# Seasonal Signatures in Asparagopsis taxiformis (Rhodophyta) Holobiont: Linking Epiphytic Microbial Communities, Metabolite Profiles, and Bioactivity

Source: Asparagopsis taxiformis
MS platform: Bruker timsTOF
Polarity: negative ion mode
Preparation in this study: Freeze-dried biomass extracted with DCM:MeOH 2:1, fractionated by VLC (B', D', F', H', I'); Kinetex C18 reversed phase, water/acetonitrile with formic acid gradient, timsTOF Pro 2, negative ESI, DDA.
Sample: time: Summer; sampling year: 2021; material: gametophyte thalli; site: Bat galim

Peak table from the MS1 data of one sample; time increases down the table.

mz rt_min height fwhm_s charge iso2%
807.2588 11.20 1.8e3 15 - -
340.3302 11.20 1.3e3 9 - -
479.4835 11.20 1.3e3 7 - -
671.4268 11.23 4.2e3 13 - -
425.3631 11.23 3.9e3 8 - -
755.5659 11.26 5.0e3 25 1 -
597.4530 11.26 3.5e3 10 - -
320.9982 11.26 1.9e3 10 - -
800.2326 11.26 1.7e3 13 - -
857.5407 11.28 5.1e3 6 1 -
833.4955 11.28 2.5e3 6 - -
237.0993 11.28 1.6e3 15 - -
325.3116 11.28 1.5e3 6 - -
793.5121 11.31 4.4e3 17 1 -
483.3483 11.31 3.4e3 6 - -
448.3794 11.31 3.2e3 12 - -
608.4893 11.31 3.1e3 10 - -
379.3213 11.31 2.5e3 11 - -
672.2731 11.34 4.7e3 10 1 -
807.5260 11.34 2.5e3 25 1 -
101.9337 11.34 1.5e3 16 - -
687.5070 11.34 1.1e3 7 - -
136.8917 11.36 5.2e3 34 - -
391.0208 11.36 2.3e3 8 - -
855.5812 11.36 2.0e3 5 - -
326.2704 11.36 1.6e3 7 - -
666.3005 11.36 1.3e3 6 - -
516.2875 11.38 3.9e3 13 1 -
640.3010 11.38 2.8e3 11 - -
476.2753 11.38 1.8e3 10 - -
496.2816 11.38 1.6e3 8 - -
135.8948 11.43 1.8e3 19 - -
505.3898 11.44 3.0e3 9 1 -
491.3739 11.46 4.3e3 11 - -
445.3686 11.46 2.2e3 5 - -
409.3690 11.49 3.6e3 8 - -
243.1967 11.51 1.4e3 16 - -
297.2437 11.51 1.4e3 7 - -
720.2949 11.53 2.1e3 8 - -
695.4269 11.55 2.3e3 15 - -
719.4880 11.57 1.3e3 5 - -
405.3363 11.57 1.1e3 5 - -
973.5647 11.59 4.2e3 14 1 48
331.2846 11.63 1.6e3 9 - -
259.1915 11.63 1.3e3 13 - -
237.9157 11.67 5.5e3 14 - -
154.9474 11.67 3.4e3 30 - -
176.9494 11.67 3.2e3 18 - -
316.8895 11.67 2.9e3 16 - -
174.9540 11.67 1.6e3 13 - -
376.8560 11.69 4.9e3 12 1 79
240.9079 11.69 4.7e3 14 - -
374.8604 11.69 2.4e3 12 - -
300.8747 11.69 2.0e3 8 - -
497.4565 11.69 1.9e3 8 - -
356.8481 11.69 1.6e3 9 - -
935.4921 11.69 1.5e3 18 - -
234.9202 11.69 1.4e3 13 - -
933.4940 11.69 1.3e3 15 - -
318.8850 11.71 5.2e3 10 1 53
200.8931 11.71 4.2e3 13 - -
239.9113 11.71 3.2e3 14 - -
287.2229 11.71 2.7e3 108 - -
278.8714 11.71 2.4e3 15 - -
298.8789 11.71 2.4e3 12 - -
416.8139 11.71 1.7e3 9 - -
156.9432 11.71 1.6e3 13 - -
380.8485 11.71 1.5e3 7 - -
198.8971 11.73 3.3e3 19 - -
100.9678 11.73 3.3e3 14 - -
180.9407 11.73 3.2e3 16 - -
172.9580 11.73 2.8e3 79 - -
178.9449 11.75 4.4e3 16 - -
277.8749 11.75 2.4e3 15 - -
158.9389 11.75 2.3e3 16 - -
314.8935 11.75 2.0e3 13 - -
354.8530 11.77 2.7e3 17 - -
481.4258 11.79 1.8e3 7 - -
135.8949 11.83 1.7e3 14 - -
611.4677 11.84 2.0e3 6 - -
274.8800 11.84 1.7e3 17 - -
180.9264 11.91 1.5e3 36 - -
246.8986 11.93 3.0e3 21 - -
352.8618 11.97 3.5e3 53 - -
475.1792 11.97 1.7e3 6 - -
286.8911 11.99 2.9e3 37 - -
204.9134 12.01 3.1e3 47 - -
238.8705 12.01 2.6e3 15 - -
239.8717 12.01 1.4e3 10 - -
240.8709 12.04 3.1e3 17 - -
310.8778 12.04 3.1e3 41 - -
138.9105 12.04 2.2e3 52 - -
234.8728 12.04 2.1e3 16 - -
236.8702 12.04 1.4e3 7 - -
176.8954 12.07 4.2e3 40 - -
196.9028 12.07 3.3e3 72 - -
392.8560 12.07 2.6e3 30 - -
178.9031 12.07 2.4e3 31 - -
162.8936 12.07 2.3e3 16 - -
237.8713 12.07 2.2e3 19 - -
284.8676 12.07 2.1e3 34 - -
156.8950 12.07 1.6e3 10 - -
184.9680 12.07 1.2e3 21 - -
114.9342 12.11 5.0e3 51 - -
115.9207 12.11 1.8e3 31 - -
160.8927 12.11 1.6e3 14 - -
244.9061 12.14 2.6e3 42 - -
192.9115 12.14 2.0e3 42 - -
580.8128 12.14 2.0e3 17 - -
930.6883 12.14 1.9e3 18 - -
540.8211 12.14 1.7e3 21 - -
434.8553 12.16 2.5e3 29 - -
640.7821 12.16 2.5e3 16 - -
562.7998 12.16 2.0e3 23 - -
159.8940 12.16 1.8e3 13 - -
628.7709 12.16 1.7e3 19 - -
840.6992 12.16 1.5e3 12 - -
652.7889 12.16 1.5e3 13 - -
758.7537 12.16 1.2e3 7 - -
824.7252 12.17 4.7e3 19 - -
350.8706 12.17 4.3e3 32 - -
408.8559 12.17 2.9e3 20 - -
522.8061 12.17 2.4e3 27 - -
416.8990 12.17 2.4e3 27 - -
559.8152 12.17 2.4e3 18 - -
685.7762 12.17 2.2e3 11 - -
390.8321 12.17 2.2e3 24 - -
373.8858 12.17 1.9e3 14 - -
166.9574 12.17 1.8e3 33 - -
355.8736 12.17 1.8e3 14 - -
474.8486 12.17 1.5e3 21 - -
587.7998 12.17 1.4e3 12 - -
646.7880 12.17 1.4e3 8 - -
364.8787 12.17 1.3e3 7 - -
226.8305 12.17 1.2e3 14 - -
272.8836 12.19 4.4e3 34 - -
244.8750 12.19 3.8e3 35 - -
140.9783 12.19 3.6e3 37 - -
718.7615 12.19 3.3e3 19 - -
384.8767 12.19 3.1e3 20 - -
375.8555 12.19 2.6e3 22 - -
375.8699 12.19 2.6e3 19 - -
632.7944 12.19 2.6e3 16 - -
350.8395 12.19 2.3e3 31 - -
395.8504 12.19 1.5e3 8 - -
328.8895 12.19 1.1e3 8 - -
416.8421 12.21 4.0e3 29 - -
141.0170 12.21 4.0e3 59 - -
376.9069 12.21 3.1e3 30 - -
417.8621 12.21 2.5e3 27 - -
665.7807 12.21 2.4e3 16 - -
482.8718 12.21 1.5e3 14 - -
496.7956 12.21 1.3e3 8 - -
546.8253 12.23 4.5e3 23 - -
162.9602 12.23 3.8e3 36 - -
456.8347 12.23 3.1e3 29 - -
579.8120 12.23 2.7e3 15 - -
641.7781 12.23 2.0e3 14 - -
456.8041 12.24 1.8e3 24 - -
246.9426 12.26 2.1e3 30 - -
204.9709 12.26 2.0e3 30 - -
596.7833 12.26 1.6e3 9 - -
118.9517 12.28 2.8e3 126 - -
564.7916 12.28 2.6e3 28 - -
310.9356 12.28 2.3e3 33 - -
270.9427 12.28 2.1e3 34 - -
588.7953 12.28 1.3e3 7 - -
476.8365 12.30 2.7e3 27 - -
396.8619 12.30 2.4e3 16 - -
348.8898 12.30 2.0e3 24 - -
670.7561 12.31 2.5e3 23 - -
449.8444 12.31 1.9e3 15 - -
376.8665 12.31 1.8e3 17 - -
429.8474 12.31 1.7e3 9 - -
555.8093 12.31 1.6e3 11 - -
482.8311 12.31 1.4e3 9 - -
492.8135 12.33 1.3e3 8 - -
498.8182 12.33 1.1e3 6 - -
458.8266 12.35 2.8e3 41 - -
410.8626 12.35 1.5e3 20 - -
446.8412 12.36 1.4e3 13 - -
370.8729 12.38 4.8e3 28 - -
472.8190 12.38 1.9e3 23 - -
134.9731 12.38 1.6e3 49 - -
393.8589 12.38 1.3e3 10 - -
115.0035 12.42 1.3e3 16 - -
386.8461 12.42 1.2e3 10 - -
304.9012 12.43 2.5e3 31 - -
436.8442 12.45 3.8e3 30 - -
494.8040 12.45 1.3e3 6 - -
330.8801 12.48 3.0e3 32 - -
452.8167 12.50 1.4e3 19 - -
198.9366 12.52 2.2e3 47 - -
340.8778 12.52 1.6e3 30 - -
388.8392 12.52 1.5e3 29 - -
358.8650 12.52 1.1e3 6 - -
264.9087 12.54 4.9e3 35 - -
224.9161 12.59 4.4e3 46 - -
406.8485 12.60 1.9e3 26 - -
424.8162 12.62 1.6e3 27 - -
